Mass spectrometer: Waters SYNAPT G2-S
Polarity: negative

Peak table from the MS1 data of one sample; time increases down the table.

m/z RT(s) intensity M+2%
113.989 26 1.4e2 -
322.907 31 3.5e2 -
154.061 42 9.8e2 -
145.061 42 9.6e2 -
352.847 46 1.4e3 -
115.003 51 1.3e3 -
245.074 51 9.5e2 -
321.078 51 7.4e2 -
478.781 54 1.5e3 -
142.050 54 1.4e3 -
202.071 54 8.6e2 -
420.997 59 1.6e3 -
474.875 59 8.8e2 -
151.887 59 7.8e2 -
228.938 63 1.2e3 -
280.985 63 1.2e3 -
270.955 63 9.6e2 -
173.092 63 8.2e2 -
289.933 63 5.3e2 -
396.999 63 3.5e2 -
152.917 63 2.3e2 -
343.023 66 1.5e3 -
292.954 66 1.4e3 -
248.966 66 1.3e3 -
353.990 66 6.7e2 -
116.035 66 6.1e2 -
602.217 66 4.5e2 -
325.012 66 4.4e2 -
364.892 66 2.4e2 -
342.937 71 1.5e3 -
347.942 71 1.4e3 -
440.004 71 1.2e3 -
441.997 71 8.4e2 -
180.912 71 5.9e2 -
289.051 74 1.5e3 -
285.070 74 9.3e2 -
333.961 74 7.6e2 -
338.082 74 4.6e2 -
291.014 79 1.2e3 -
154.061 79 1.0e3 -
327.081 79 9.4e2 -
284.085 79 8.3e2 -
174.076 79 7.0e2 -
245.091 79 5.7e2 -
169.012 79 4.0e2 -
323.034 83 7.1e2 -
172.060 83 5.3e2 -
485.077 83 5.2e2 -
227.101 83 3.5e2 -
152.070 87 1.5e3 -
267.093 87 1.2e3 -
129.056 87 9.9e2 -
146.024 87 8.8e2 -
186.928 87 8.3e2 -
273.092 87 7.1e2 -
215.051 87 6.3e2 -
365.063 87 4.1e2 -
232.995 87 3.8e2 -
122.060 87 3.5e2 -
164.925 87 3.2e2 -
212.019 87 3.2e2 -
229.068 91 1.0e3 -
102.056 91 9.1e2 -
135.030 91 7.6e2 -
112.985 91 6.0e2 -
254.914 91 4.7e2 -
160.998 91 4.3e2 -
365.042 94 1.4e3 -
174.955 94 1.2e3 -
143.034 94 1.1e3 -
266.024 94 3.9e2 -
239.900 94 3.7e2 -
176.027 94 2.1e2 -
194.047 99 1.1e3 -
451.099 99 1.0e3 -
229.117 99 1.0e3 -
246.041 99 7.8e2 -
145.930 99 6.9e2 -
263.100 99 5.5e2 -
211.020 99 4.4e2 -
101.940 99 2.7e2 -
146.960 99 2.3e2 -
198.075 103 1.2e3 -
183.039 103 1.2e3 -
299.072 103 9.9e2 -
339.027 103 8.5e2 -
202.070 107 1.4e3 -
294.060 107 7.9e2 -
154.049 107 6.8e2 -
173.080 111 1.5e3 -
262.072 111 1.5e3 -
377.101 111 1.4e3 -
281.057 111 1.2e3 -
115.039 111 1.1e3 -
445.089 111 1.0e3 -
152.034 111 9.6e2 -
481.087 111 7.3e2 -
355.059 116 1.6e3 -
391.116 116 1.3e3 -
307.043 116 1.1e3 -
